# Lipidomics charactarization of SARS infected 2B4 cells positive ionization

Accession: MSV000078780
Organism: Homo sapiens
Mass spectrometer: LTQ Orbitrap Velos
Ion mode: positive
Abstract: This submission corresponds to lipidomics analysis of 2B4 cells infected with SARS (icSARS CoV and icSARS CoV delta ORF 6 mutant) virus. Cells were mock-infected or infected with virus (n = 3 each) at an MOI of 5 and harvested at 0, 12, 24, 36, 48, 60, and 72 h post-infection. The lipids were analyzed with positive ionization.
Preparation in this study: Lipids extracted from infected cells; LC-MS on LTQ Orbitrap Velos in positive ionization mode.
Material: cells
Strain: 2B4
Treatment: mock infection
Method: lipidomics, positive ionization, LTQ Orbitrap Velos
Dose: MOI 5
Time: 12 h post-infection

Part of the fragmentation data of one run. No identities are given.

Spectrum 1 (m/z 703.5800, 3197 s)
mz,intensity
184.0311,100
339.2601,10
340.2604,10
364.2253,41
365.2376,38
685.5837,28

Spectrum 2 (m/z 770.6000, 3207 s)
mz,intensity
184.0183,70
392.2726,3
393.3246,4
627.5710,3
628.5725,6
629.5688,100
711.5469,81
712.5192,3
727.5201,5
753.4263,7

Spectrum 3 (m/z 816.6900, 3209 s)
mz,intensity
184.0370,100
185.0430,25
186.0211,14
631.6202,4
757.5679,9
797.7552,9
798.7187,19

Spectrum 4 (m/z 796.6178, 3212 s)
mz,intensity
184.0240,41
613.5935,3
655.5851,30
736.6068,7
737.5667,100

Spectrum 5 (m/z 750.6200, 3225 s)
mz,intensity
184.0064,100
184.9866,35
185.9995,14
359.2953,6
361.2544,10
364.2498,66
365.3206,4
387.2745,29
390.2577,47
392.2615,23
609.6204,11
732.5441,21

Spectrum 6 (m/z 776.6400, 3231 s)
mz,intensity
184.0219,100
185.0196,27
186.0198,10
385.2466,12
390.2310,5
392.2767,33
652.6260,17
758.6702,7

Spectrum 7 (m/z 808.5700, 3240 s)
mz,intensity
183.9937,77
387.2474,11
388.2521,22
389.2747,16
390.2662,4
420.3013,40
421.3144,70
422.3151,38
446.3317,4
447.3348,10
448.3315,5
616.6458,7
625.5369,10
628.6038,100
629.2589,3
630.6049,10
646.6219,44
667.6133,53
749.5156,50
789.5856,4
790.6075,24

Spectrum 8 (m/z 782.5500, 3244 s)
mz,intensity
184.0068,13
264.2180,4
390.2570,5
393.3033,4
420.3095,7
421.3000,12
422.3113,7
446.3279,3
590.6025,6
599.5142,4
602.5861,100
603.2759,4
604.6080,11
620.6075,44
641.5640,19
723.4995,23
764.5980,6

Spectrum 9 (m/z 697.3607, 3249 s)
mz,intensity
305.2743,18
311.2259,3
323.2770,100
339.9743,21
529.4236,5
557.4392,4
573.4678,4
585.5115,7
623.5366,5
641.4645,62
679.5203,35
680.3320,84

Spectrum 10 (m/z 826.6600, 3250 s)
mz,intensity
184.0172,100
184.9993,11
627.5450,44
685.6343,7
767.5208,4

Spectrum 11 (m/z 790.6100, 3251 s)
mz,intensity
184.0269,33
185.0287,9
605.5745,100
649.5510,12
747.5240,3

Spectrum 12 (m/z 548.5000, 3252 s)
mz,intensity
264.2246,4
419.4004,6
474.7857,6
475.4232,100
530.6641,19
531.4827,23

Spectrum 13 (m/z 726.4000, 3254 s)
mz,intensity
333.3237,10
334.3170,27
339.9451,22
341.0004,7
351.3350,37
352.3196,100
361.2446,6
362.2326,11
363.2528,35
364.2290,96
365.2390,31
366.2328,15
390.2548,12
585.5269,15
666.4874,15
667.4913,18
669.4959,5
670.5100,8
682.5276,4
683.4901,18
708.4894,39
709.3455,76

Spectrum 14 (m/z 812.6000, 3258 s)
mz,intensity
183.9910,66
184.9425,6
605.5195,3
627.5423,100
628.5310,4
671.5520,15
725.6005,3
752.5697,22
753.5269,22
794.7025,8

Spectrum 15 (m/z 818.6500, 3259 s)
mz,intensity
183.9890,100
184.9823,19
185.9963,5
434.3613,3
633.5687,23
677.5336,6
759.5143,16
775.5360,3

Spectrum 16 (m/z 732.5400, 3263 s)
mz,intensity
183.9833,100
340.2644,5
392.2570,12
393.2727,19
394.2756,12
591.5687,85
714.5594,8

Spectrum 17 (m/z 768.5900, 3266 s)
mz,intensity
184.0239,20
627.5664,100
709.5393,11

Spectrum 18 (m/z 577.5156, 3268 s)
mz,intensity
123.1160,6
135.0341,8
137.1376,6
149.1375,7
151.1716,7
163.1062,4
165.2096,6
221.2250,6
237.1545,15
239.1602,54
247.1868,26
264.1783,7
265.1986,100
267.2176,5
297.3301,4
313.2141,14
321.2555,24
341.3477,17
503.4835,17
521.5139,7
559.5241,25
568.9052,9

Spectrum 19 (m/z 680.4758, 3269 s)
mz,intensity
184.0443,7
568.4220,8
623.5424,14
624.3941,100
625.2703,5
661.8762,5
662.5643,36
663.4558,15

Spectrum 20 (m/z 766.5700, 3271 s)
mz,intensity
184.0335,52
378.2402,7
406.2695,11
526.3338,6
586.6137,4
625.5314,100
707.5058,17
723.5092,6
748.5776,4
749.5410,6

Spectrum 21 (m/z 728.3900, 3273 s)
mz,intensity
333.3832,8
334.3990,25
335.3494,5
337.2346,10
339.2617,13
340.0801,6
341.0484,4
341.9733,18
342.9848,5
351.3461,33
352.3514,100
353.3550,23
354.3419,21
364.2729,6
365.2720,5
390.2611,65
392.2858,39
668.4941,8
669.5121,11
709.9996,8
710.7966,32
711.4156,91

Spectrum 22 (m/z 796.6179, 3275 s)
mz,intensity
184.0222,95
185.0262,4
613.5865,4
655.6055,78
736.6512,7
737.5671,100
738.4583,4
753.5494,10
779.4905,3

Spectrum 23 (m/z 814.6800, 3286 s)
mz,intensity
184.0042,100
184.9821,12
629.5549,14
755.4614,3
796.7168,20

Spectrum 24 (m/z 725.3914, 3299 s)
mz,intensity
333.2977,24
339.9678,17
351.3266,100
708.3062,61

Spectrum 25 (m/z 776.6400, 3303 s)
mz,intensity
184.0288,100
185.0232,26
186.0042,8
385.2659,27
387.2574,4
390.2618,12
392.2969,74
591.5631,7
633.6211,4
634.6014,6
635.6215,53
652.6356,11
733.5456,6
758.5862,14

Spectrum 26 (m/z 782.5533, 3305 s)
mz,intensity
184.0426,44
363.2894,19
390.3067,5
391.3345,37
392.3013,100
393.3019,8
420.3317,77
421.3199,8
422.3269,4
599.5352,17
602.6199,16
620.6286,7
627.5708,4
641.6276,46
722.7948,5
723.5159,90
724.2567,4
764.6451,25

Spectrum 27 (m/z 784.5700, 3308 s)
mz,intensity
184.0477,100
185.0367,5
364.2773,4
391.3265,4
392.2954,20
393.2972,22
394.2740,9
420.3105,9
421.3370,14
422.3168,9
599.5273,3
600.5494,5
601.5447,5
603.6427,5
604.6585,5
622.6577,7
643.6571,39
724.5628,33
725.5432,38
766.6891,21

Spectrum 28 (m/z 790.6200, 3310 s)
mz,intensity
184.0207,100
185.0128,13
186.0005,4
605.5725,28
649.5328,8
731.5092,3

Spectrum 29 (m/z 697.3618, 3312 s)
mz,intensity
305.2633,18
311.3417,5
323.2805,100
339.9653,27
573.5755,8
599.5582,3
623.4371,9
641.4738,50
679.5453,82
680.3580,78

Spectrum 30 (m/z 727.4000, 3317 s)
mz,intensity
333.3380,26
334.3401,6
335.3038,11
338.3118,3
339.9927,14
341.0398,8
341.9901,15
351.3688,73
352.3720,46
353.3577,55
363.2599,9
364.2402,36
365.3033,22
390.3526,4
586.4454,6
629.6395,3
668.5256,43
671.5707,11
684.5507,3
709.5139,26
710.3725,100

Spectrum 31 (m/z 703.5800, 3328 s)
mz,intensity
184.0104,100
339.2584,6
340.2731,7
364.2351,28
365.2428,25
685.5842,22

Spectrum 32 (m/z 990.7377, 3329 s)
mz,intensity
406.3135,12
591.4516,13
605.6661,13
648.6273,35
665.7650,16
693.9178,15
762.6031,14
807.8012,17
810.7673,17
828.5986,21
837.4430,11
854.6586,28
866.0676,15
887.5880,12
905.6639,11
916.8463,19
934.8029,21
952.5499,10
955.1301,33
961.5776,12
972.7279,100
973.6550,28

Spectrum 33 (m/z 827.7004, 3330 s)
mz,intensity
184.0064,100
184.8808,7
627.5436,3
628.5367,31
684.6379,5
685.6348,7
686.6259,62
809.7071,21

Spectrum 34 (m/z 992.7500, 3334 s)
mz,intensity
534.5447,15
635.8290,32
643.6129,12
649.5762,17
650.7101,29
668.7217,92
708.6431,15
731.4301,15
738.8829,17
799.5863,15
809.7318,27
831.8909,15
856.7710,39
880.6306,13
891.4691,21
896.8676,17
907.6416,15
936.7294,20
957.9460,52
974.9468,100
975.7611,89
976.5601,19

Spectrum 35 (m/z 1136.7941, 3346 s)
mz,intensity
632.6271,45
650.7071,9
794.8005,5
812.8019,4
956.7767,11
974.7420,9
1118.7920,100

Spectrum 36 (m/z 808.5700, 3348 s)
mz,intensity
184.0242,82
294.2836,3
363.2682,3
389.3166,20
392.3010,100
417.3323,49
420.3217,60
421.3333,6
422.3271,3
446.3298,20
537.4756,4
625.5509,10
628.6569,31
630.7321,4
646.6698,15
667.6553,62
748.5577,4
749.5668,56
790.6759,29

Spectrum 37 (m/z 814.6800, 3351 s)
mz,intensity
184.0018,100
185.0079,10
629.5428,32
652.6442,6
673.6276,22
755.5854,4
796.6676,37

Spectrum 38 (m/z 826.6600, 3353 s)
mz,intensity
184.0196,96
184.9978,4
627.5369,70
628.1968,4
683.6240,5
684.6108,7
685.6281,100
767.5296,6

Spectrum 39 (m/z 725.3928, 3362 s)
mz,intensity
333.3352,25
339.9951,19
351.3384,100
361.2776,16
362.2714,20
364.2415,63
365.2650,56
601.5323,4
666.5204,30
669.6080,9
681.5948,3
682.5345,5
706.7548,4
707.6205,29
708.3743,54

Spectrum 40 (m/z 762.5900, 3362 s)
mz,intensity
184.0289,100
185.0198,18
186.0137,7
577.5414,11

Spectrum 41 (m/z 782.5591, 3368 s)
mz,intensity
184.0171,42
363.2594,7
390.2813,3
391.3004,9
392.2830,23
393.3318,4
420.3083,30
421.3045,3
599.5143,16
602.6066,8
620.6229,3
627.5732,3
641.6154,22
723.5057,100
764.5953,9

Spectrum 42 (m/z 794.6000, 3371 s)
mz,intensity
183.9870,100
184.8752,3
406.2612,3
434.3065,12
523.4623,4
526.3639,3
614.6993,3
653.5616,88
735.5260,36
776.4937,4

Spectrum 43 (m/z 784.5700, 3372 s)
mz,intensity
184.0150,83
184.9970,3
339.2515,16
367.3224,5
390.2486,66
392.2775,5
393.2814,4
395.3236,21
418.2717,25
420.3456,3
421.3305,5
422.3071,3
446.3101,100
474.4168,4
599.5191,4
601.5201,5
643.6049,44
724.5265,20
725.5270,41
766.5998,26

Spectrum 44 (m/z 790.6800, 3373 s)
mz,intensity
184.0670,100
185.0353,15
605.6020,26
649.5714,4
772.7462,7

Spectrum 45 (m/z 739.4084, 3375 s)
mz,intensity
265.2340,5
339.9698,16
347.3326,29
365.3221,100
378.2442,7
379.3143,9
598.6053,3
603.5476,7
614.7000,3
615.5549,4
683.5319,5
722.2435,54

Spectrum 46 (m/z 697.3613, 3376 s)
mz,intensity
305.3282,17
311.2578,6
323.2796,100
339.9456,19
573.4800,14
599.6028,6
638.6006,4
641.5747,39
678.9088,12
680.1281,98

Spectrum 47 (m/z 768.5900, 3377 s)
mz,intensity
184.0150,21
627.5223,100
628.1359,4
709.5251,14
725.5867,3

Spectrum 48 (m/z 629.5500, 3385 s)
mz,intensity
163.1173,4
203.1196,3
264.2367,17
265.2498,5
267.1978,5
271.2107,12
289.2342,6
327.2208,4
341.3023,100
342.2755,43
343.2871,27
345.2556,23
346.2283,3
377.3058,3
555.5274,4
573.4944,4
611.5964,10
612.5557,9

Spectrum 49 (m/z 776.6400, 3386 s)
mz,intensity
184.0033,50
185.0067,13
185.9837,5
385.2437,34
387.2541,9
390.2454,20
392.2765,100
577.5399,10
591.5482,24
635.5909,19
652.6076,7
653.6707,3
733.5481,9
758.5616,17

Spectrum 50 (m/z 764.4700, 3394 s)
mz,intensity
184.0137,100
185.0151,27
186.0190,14
321.9906,22
323.0219,5
378.2782,11
387.2493,4
389.4138,9
390.3903,38
407.4128,29
408.4194,94
579.5667,6
623.5061,44
640.6176,30
705.4409,4
745.7762,3
746.7939,11
747.4486,35

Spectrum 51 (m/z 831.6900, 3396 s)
mz,intensity
184.0038,100
184.9247,4
668.6660,3
669.6690,27
705.4876,3
772.5146,5
773.5102,5
788.5888,4
813.6935,37

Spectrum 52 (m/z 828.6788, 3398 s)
mz,intensity
184.0067,100
184.9320,5
629.6074,14
666.6740,16
687.6718,11
769.5292,7
810.7169,5
828.6734,6

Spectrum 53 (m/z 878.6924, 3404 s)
mz,intensity
183.9988,100
592.6010,3
737.6690,10
747.7283,4
761.5927,6
878.6976,38

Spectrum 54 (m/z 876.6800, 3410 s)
mz,intensity
184.0135,100
577.6298,9
691.7560,6
735.6666,12
817.7556,6
859.7238,4

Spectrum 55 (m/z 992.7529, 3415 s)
mz,intensity
650.7335,8
668.7079,100
731.8521,3
830.7093,52
856.6104,15
932.5935,4
974.8622,11
975.7855,15
985.7887,4

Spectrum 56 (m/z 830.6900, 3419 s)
mz,intensity
183.9950,100
184.9763,17
186.0283,4
668.6532,34
689.6022,5
771.5805,10
787.5607,10
812.6758,22

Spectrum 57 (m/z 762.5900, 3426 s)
mz,intensity
183.9995,100
184.9979,18
185.9842,7
577.5311,10
621.6183,6

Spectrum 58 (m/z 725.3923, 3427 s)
mz,intensity
333.3027,22
339.9231,17
351.3120,100
361.2243,18
362.2346,26
364.2201,80
365.2191,65
600.5348,3
601.5259,5
627.5629,4
666.4766,40
669.4948,24
681.5364,4
682.4424,5
706.5915,4
707.6628,48
708.3881,42

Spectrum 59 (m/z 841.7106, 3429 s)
mz,intensity
183.9841,100
340.0624,3
656.5698,11
717.6131,6
823.7161,33

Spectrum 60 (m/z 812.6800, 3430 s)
mz,intensity
184.0234,4
264.2370,4
265.2235,3
619.6844,5
620.6722,5
627.5568,5
630.7116,21
631.7020,85
632.6477,100
633.6369,10
634.6542,11
648.6904,9
649.6722,38
650.6426,44
753.5840,4

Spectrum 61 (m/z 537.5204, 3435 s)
mz,intensity
99.1286,6
113.1438,6
127.1297,7
137.1612,4
141.0958,11
155.1236,15
169.1384,13
183.1591,7
225.2062,29
239.2322,10
257.2416,6
263.2440,19
281.2128,86
282.1663,14
297.2523,18
313.3330,4
504.1053,26
505.1199,9
518.7557,7
520.0712,100
521.1146,23
537.5252,38

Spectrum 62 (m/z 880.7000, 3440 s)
mz,intensity
184.0158,100
185.0156,27
185.9497,10
593.5860,4
621.5635,5
739.6584,4
749.7985,4
821.6710,5
862.7758,4
863.5974,8

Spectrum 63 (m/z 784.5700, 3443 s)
mz,intensity
184.0196,39
390.2560,21
392.2664,100
393.2977,37
395.3258,6
420.3260,5
446.3146,14
474.3423,3
643.5773,7
724.5114,10
725.5190,15
766.6229,20
